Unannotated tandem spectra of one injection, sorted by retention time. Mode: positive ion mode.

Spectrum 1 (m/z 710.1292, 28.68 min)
325.2136 13
328.3504 8
353.1821 11
369.2115 9
393.2338 9
426.3645 14
433.2850 9
463.8465 9
489.0953 10
537.5105 9
564.7029 10
568.5031 16
589.6356 12
602.9023 8
609.2845 8
612.7079 10
622.6817 10
625.2146 21
628.3179 10
649.9697 19
651.3466 47
665.3041 14
666.4729 95
673.5541 10
680.7996 11
691.6119 100
692.6313 50
699.6484 8

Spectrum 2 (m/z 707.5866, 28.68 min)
106.8581 7
108.9972 5
124.8509 6
141.1737 5
149.0392 5
184.0728 100
185.0781 8
240.8041 6
254.0249 6
282.7979 6
359.8132 6
465.8114 5
567.4019 25
665.3819 13

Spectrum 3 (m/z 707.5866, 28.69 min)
339.1049 12
367.2033 30
377.1945 14
393.4339 13
455.4437 6
467.3592 6
507.7014 14
512.8604 11
522.6195 12
561.6666 14
572.1536 18
582.4005 8
585.7034 18
588.3567 8
608.0102 17
609.5146 49
622.0059 52
627.6699 5
631.3571 18
638.6223 21
645.0261 15
649.0685 30
651.0767 11
663.3472 46
664.5211 46
665.1664 13
689.4723 100
690.1481 44

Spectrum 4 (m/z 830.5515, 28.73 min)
183.9725 17
362.1704 4
496.3777 13
634.5179 5
689.5409 3
771.4596 5
794.7135 13
812.5861 100
830.5596 43

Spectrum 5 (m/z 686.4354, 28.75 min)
151.0997 5
276.1635 7
341.1801 4
349.2180 4
374.0261 7
403.3120 38
422.1529 8
437.2169 6
468.2813 17
496.2384 4
501.5249 4
519.4360 4
544.4913 14
545.4028 100
550.4324 8
588.4285 8
601.0249 6
618.8414 6
623.5347 36
626.6367 16
630.4747 14
640.2900 7
653.4060 4
658.8710 8
661.2867 11
668.5684 20
669.9824 15
673.3868 14

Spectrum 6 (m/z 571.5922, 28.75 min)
118.0957 6
128.9539 32
216.1268 7
247.8269 5
285.2975 22
286.3015 23
287.3029 19
307.2331 9
374.1990 34
399.7063 7
401.2703 100
427.2946 9
428.2097 9
532.8136 6
554.4495 10
565.9031 7

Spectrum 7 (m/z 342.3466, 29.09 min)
109.0833 8
132.1170 6
192.0370 4
219.0898 4
268.3351 24
282.2809 9
283.2997 24
285.1769 3
286.3310 19
297.2693 34
310.2766 7
311.3296 100
313.1293 3
324.2626 25
325.2615 23

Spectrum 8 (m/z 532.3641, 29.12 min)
110.0599 6
118.8553 4
127.1342 4
128.9530 7
134.9781 4
163.9858 4
191.1428 10
213.1238 32
229.1843 4
247.8469 4
269.9396 3
319.1093 5
322.8150 4
367.1987 4
369.3349 9
375.1709 100
431.2335 74
471.2839 8
487.2955 31
489.2940 92

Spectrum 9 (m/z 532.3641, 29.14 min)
431.2727 20
469.0760 3
471.2934 24
472.2624 5
474.2189 3
487.2480 100
487.9442 4
489.2936 17
514.4583 12
515.4312 4

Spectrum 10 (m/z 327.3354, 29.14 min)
98.9840 100
123.1168 8
128.9526 6
155.9251 6
164.9202 16
174.9919 28
178.0863 5
191.1794 6
215.0701 13
216.1240 5
216.8695 6
249.0033 6

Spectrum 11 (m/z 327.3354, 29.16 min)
113.0261 5
133.0493 5
174.9741 8
181.0444 4
211.0827 3
225.1010 3
250.9976 100
267.2431 6
268.0728 4
281.1741 29
282.1334 5
283.1617 4
285.1878 4
309.2090 25

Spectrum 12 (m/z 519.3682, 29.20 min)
306.1246 4
362.1868 100
418.2492 99
474.3122 32

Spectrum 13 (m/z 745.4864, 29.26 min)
163.0783 4
191.1219 58
325.2270 3
410.1946 19
508.3516 6
532.2231 35
554.2928 30
555.2829 41
587.7235 7
588.4178 25
644.4046 96
647.5475 8
699.3640 7
700.4343 100
701.3833 3
726.6178 3
727.5645 4

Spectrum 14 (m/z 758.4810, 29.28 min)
133.0853 13
149.0444 27
183.1602 5
184.0728 100
207.7736 5
221.0818 7
225.0422 9
227.1996 61
232.1160 7
255.2308 57
262.0696 6
281.0507 28
299.0608 33
329.0827 5
341.0154 17
355.0701 12
359.0278 25
415.0357 16
472.1820 6
476.3820 6
611.2731 6
716.2021 5

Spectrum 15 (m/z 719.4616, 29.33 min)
135.0799 14
136.0831 6
149.0957 6
163.1476 4
191.1424 100
192.1456 73
193.1489 17
463.2177 3
621.4843 5
719.4573 25

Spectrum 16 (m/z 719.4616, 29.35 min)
534.3252 4
621.6443 12
646.2723 29
700.8322 4
701.5104 14
702.4626 100

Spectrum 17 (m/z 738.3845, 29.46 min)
184.1006 6
236.1819 4
339.3983 3
406.6599 5
459.8449 4
480.2485 4
546.3948 6
548.3062 100
553.5262 5
595.3666 7
609.7057 4
611.3876 6
616.4674 6
617.7914 9
639.4996 14
640.6072 10
651.8845 4
653.3900 6
655.4357 5
656.2362 3
679.7111 6
682.4668 9
692.3922 4
694.4485 30
695.4243 48
719.5276 12
720.5281 10
728.9843 7

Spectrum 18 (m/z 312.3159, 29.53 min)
275.3383 6
276.2896 3
277.2902 48
294.2410 6
295.3016 100

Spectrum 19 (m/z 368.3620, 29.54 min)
132.0399 3
166.1895 3
202.0432 3
216.1620 5
226.2054 3
236.1041 7
237.0897 5
256.2957 5
258.2341 4
267.1870 3
278.2031 7
284.3071 7
294.1846 5
296.2411 15
305.3384 8
308.1669 13
310.3173 4
311.3084 4
322.3287 5
323.2862 16
324.2609 4
327.1486 10
333.2067 5
336.3956 17
339.1353 7
340.2650 11
350.3759 100
351.3007 34

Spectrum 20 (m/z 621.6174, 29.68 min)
134.9512 13
222.8673 22
260.2361 11
263.1476 14
281.2371 22
294.2414 11
308.2407 23
310.3495 32
312.3233 100
328.0242 16
339.8560 15
360.2432 22
381.2624 14
393.1613 19
399.2030 19
436.4358 16
490.2512 12
541.2164 14
560.3777 14
563.7073 26
566.1787 13
577.0965 18
585.5297 19
589.6209 17
591.2541 24
594.1144 18
603.4030 83
604.5408 65

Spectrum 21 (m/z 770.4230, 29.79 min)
206.0862 4
223.0407 10
341.3418 4
548.3815 18
629.4602 17
647.4301 9
727.4371 100
753.4537 6

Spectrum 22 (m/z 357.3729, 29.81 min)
113.1003 19
114.9368 51
132.9628 25
171.1796 3
178.1733 5
199.1195 4
209.0612 6
211.2346 9
225.1365 9
227.1519 23
245.2060 100
255.0765 16
265.2397 8
267.2798 9
269.0823 13
270.2034 6
274.8735 3
279.1616 3
283.1931 10
285.1033 5
299.3293 4
311.3738 10
312.2651 15
321.0812 7
339.1457 31
340.0941 15

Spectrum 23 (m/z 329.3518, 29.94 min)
98.9840 100
133.8560 5
170.9530 5
174.9913 21
176.9891 11
183.0648 7
187.1109 7
195.0354 7
255.1161 6
311.1825 5

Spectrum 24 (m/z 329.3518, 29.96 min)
137.1068 4
151.1646 3
170.9720 4
175.0121 18
176.9572 14
183.0827 6
196.9610 6
206.1089 6
209.1243 6
217.1237 6
241.1055 5
247.0067 9
251.0000 68
252.9850 100
256.9902 4
259.2447 3
263.3016 5
269.1930 9
273.2180 8
283.3015 21
284.2951 8
311.3608 31
312.3231 20

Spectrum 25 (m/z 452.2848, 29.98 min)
106.8579 100
110.0788 73
116.9198 61
123.1160 93
140.0122 85
259.8264 65
318.9292 77
434.2881 72
434.3242 80

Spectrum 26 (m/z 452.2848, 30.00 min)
276.0164 3
344.0711 4
347.3256 7
352.4309 4
359.2699 7
370.1635 4
379.2513 5
382.4016 4
389.3209 4
392.3014 12
393.2325 3
407.2406 100
408.1464 3
420.3138 3
433.7444 9
434.4266 28
435.3552 21

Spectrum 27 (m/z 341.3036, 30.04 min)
81.0576 16
83.1018 8
95.0780 22
97.0899 25
109.1409 22
111.1197 13
123.1530 16
125.0635 5
137.1511 14
151.0413 7
165.1567 5
193.2313 4
249.2880 13
267.2638 55
285.2759 100

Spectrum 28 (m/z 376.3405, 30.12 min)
89.0831 13
109.0251 6
129.0307 15
161.0940 12
173.9251 17
203.0610 9
208.8929 26
218.9676 53
220.1051 13
287.9373 6
290.8787 30
313.1300 12
318.0641 45
321.2722 27
331.3076 6
358.2447 100

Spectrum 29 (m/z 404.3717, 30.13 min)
128.9528 3
137.0180 29
138.0219 5
321.2174 7
329.2416 16
330.2451 100
369.3128 4
387.2640 9

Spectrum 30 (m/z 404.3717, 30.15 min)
136.9411 12
137.9592 3
321.3030 3
329.3508 19
330.1972 100
341.1888 5
376.6697 3
386.3419 11
387.2968 32

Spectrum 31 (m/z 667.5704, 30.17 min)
172.0681 26
202.0681 21
272.2836 13
280.3169 36
296.2638 48
307.3431 9
330.2192 11
354.3434 19
370.3608 17
383.2992 11
399.2090 9
444.3499 15
483.4184 14
537.3445 9
547.4746 15
572.4767 10
578.8068 10
581.9573 8
591.3588 10
593.1255 12
607.5633 20
608.9150 31
609.6729 100
611.4315 13
622.6335 15
645.2580 13
649.4401 92
650.3721 24

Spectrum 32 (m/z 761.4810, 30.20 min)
184.0730 100
185.0765 11
219.1738 24

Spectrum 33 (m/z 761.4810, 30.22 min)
183.9830 10
203.1114 6
219.1227 100
520.0840 4
576.1053 7
632.4089 8
687.4734 6
688.3741 17
743.5677 11
744.4298 24

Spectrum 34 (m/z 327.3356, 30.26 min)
136.9725 6
139.0952 7
168.2065 7
174.9600 20
177.1915 5
235.1473 5
244.8994 3
249.2040 6
250.9695 100
251.7691 3
253.0533 14
255.2057 6
257.2877 12
261.1169 3
267.2021 8
291.1594 4
299.2046 7
309.2864 28

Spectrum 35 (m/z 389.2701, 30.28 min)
170.1411 10
184.2373 3
206.0719 27
250.2491 5
306.1853 50
372.2745 100

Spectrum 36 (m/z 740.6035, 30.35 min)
328.8196 25
341.3965 46
357.8048 34
380.0378 49
394.3167 28
419.0108 44
444.8209 39
463.2845 36
474.1685 38
503.0862 53
511.7079 30
523.4336 25
540.4478 30
554.3096 27
593.1313 28
599.4895 98
635.8195 29
642.6005 29
651.1372 27
653.2229 26
682.2421 23
689.9274 40
694.4712 33
697.5420 32
714.6910 26
722.4100 100
723.3401 43
728.9305 65

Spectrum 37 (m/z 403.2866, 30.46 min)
170.0205 11
198.2536 3
200.1999 3
206.0290 24
264.2313 4
320.2102 46
329.2173 7
386.2457 100
403.2854 49

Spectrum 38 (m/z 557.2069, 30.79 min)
183.1571 12
340.0636 10
493.4142 4
539.5406 17
540.2366 100

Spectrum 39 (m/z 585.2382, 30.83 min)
217.0762 7
294.2603 14
301.2563 5
310.2697 6
328.9318 7
341.3164 18
360.0001 5
362.2562 6
387.3989 5
413.2442 6
455.2312 6
463.4071 5
513.4493 6
521.4570 100
522.4553 70
523.3138 8
525.4296 9
526.2599 6
527.3018 9
539.4641 42
540.3292 22
541.3275 7
555.6583 7
566.5128 15
567.4409 30
568.4547 20
576.7438 48
577.3530 14

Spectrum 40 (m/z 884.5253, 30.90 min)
341.3701 12
508.5127 5
526.4456 5
534.5341 4
600.2664 5
601.3547 4
624.6657 11
650.4388 4
663.6458 5
681.6659 19
699.5247 49
700.4620 5
743.6150 3
761.4269 6
764.4026 3
779.5486 4
795.6825 4
796.4874 6
797.6331 100
799.5094 4
824.7257 5
825.4969 3
838.5525 4
841.6498 5
848.5861 21
865.9059 12
866.6024 79
867.4746 18

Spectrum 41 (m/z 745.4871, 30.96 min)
203.0624 5
219.0735 100
504.0920 6
560.4084 4
647.6097 6
671.8451 5
672.5024 13
689.3894 6
726.5422 4
727.8785 25
728.4952 26

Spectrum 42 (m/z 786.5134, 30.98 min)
183.9883 8
225.0530 3
405.4219 3
433.4015 14
466.3703 3
473.4687 5
562.3529 30
614.8104 5
643.5292 4
645.4648 26
663.5598 14
727.7202 6
729.5389 4
743.4448 100
744.1698 5
768.6332 4
769.5293 9

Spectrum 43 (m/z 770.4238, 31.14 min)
206.0285 5
223.0642 11
548.3398 19
629.4718 15
647.4583 13
727.4485 100
753.5358 7

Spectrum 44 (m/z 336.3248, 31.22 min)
72.0424 7
170.1260 6
184.1760 5
198.1309 4
224.1845 4
226.1065 5
238.2904 4
254.3192 4
265.1683 3
266.2540 3
280.3119 5
301.3256 30
318.2839 4
319.2680 100
336.3212 69

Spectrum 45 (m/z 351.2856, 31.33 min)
100.9513 4
109.0993 5
121.1413 10
182.2064 8
204.9531 12
211.1848 9
213.0943 8
225.1429 7
233.2286 4
235.2485 7
237.2786 5
249.0185 5
252.1939 6
254.1686 6
263.1565 5
267.1219 10
268.9266 11
273.1753 7
281.2781 29
291.3491 7
292.3407 7
297.3579 4
306.9305 11
315.2592 8
316.2936 13
332.2445 7
333.3153 100
334.3667 100

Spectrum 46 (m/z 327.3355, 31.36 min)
93.8993 4
95.0852 6
98.9840 100
143.8114 4
164.9197 15
174.9919 36
215.0693 8
233.0361 7

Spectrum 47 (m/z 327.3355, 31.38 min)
137.1400 4
174.9141 9
243.2282 4
250.9729 100
253.1407 3
267.1404 9
271.2064 3
281.2494 18
282.2535 8
285.0933 7
309.2129 12

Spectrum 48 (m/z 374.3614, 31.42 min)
177.7890 10
229.2545 43
238.0910 35
288.8792 30
319.3200 100
347.1891 22
356.2837 63
361.3044 35
365.2163 47

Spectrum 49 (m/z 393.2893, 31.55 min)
113.1030 52
114.0777 40
123.1450 4
135.1529 5
148.9863 87
149.9856 80
150.9474 46
154.9857 25
166.9204 6
168.0229 9
168.9761 10
235.0883 6
239.1795 9
261.8965 21
263.0981 37
273.1501 5
279.0598 26
280.1722 100
281.2083 100
282.9133 6
317.7104 6
335.0141 8
339.2247 7
351.2409 13
357.2975 7
361.3494 7
365.2068 7
375.3305 76

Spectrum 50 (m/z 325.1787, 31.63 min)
84.1184 4
137.1362 10
143.1626 11
150.1268 4
154.0513 5
156.0460 13
163.1089 6
175.1724 4
178.0941 3
206.9853 4
213.2330 6
221.9574 7
223.1232 9
227.2764 9
240.2732 4
241.1051 12
259.1135 6
268.2144 12
269.2186 9
282.2644 5
289.3074 26
290.3560 37
307.2048 100
310.1673 10

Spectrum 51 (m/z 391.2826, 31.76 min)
71.0773 8
113.0645 30
148.9368 95
166.9574 18
261.0272 24
279.0735 100

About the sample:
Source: Mus musculus
MS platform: LTQ Orbitrap Velos
Preparation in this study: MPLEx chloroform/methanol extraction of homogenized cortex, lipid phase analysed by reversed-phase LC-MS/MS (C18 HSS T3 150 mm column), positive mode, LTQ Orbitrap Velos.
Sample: time: 4 days; extract: MPLEx chloroform/methanol, lipid phase; strain: C57BL/6J; method: LC-MS/MS lipidomics, positive mode, C18 150 mm; treatment: mock (PBS); material: brain cortex
Title: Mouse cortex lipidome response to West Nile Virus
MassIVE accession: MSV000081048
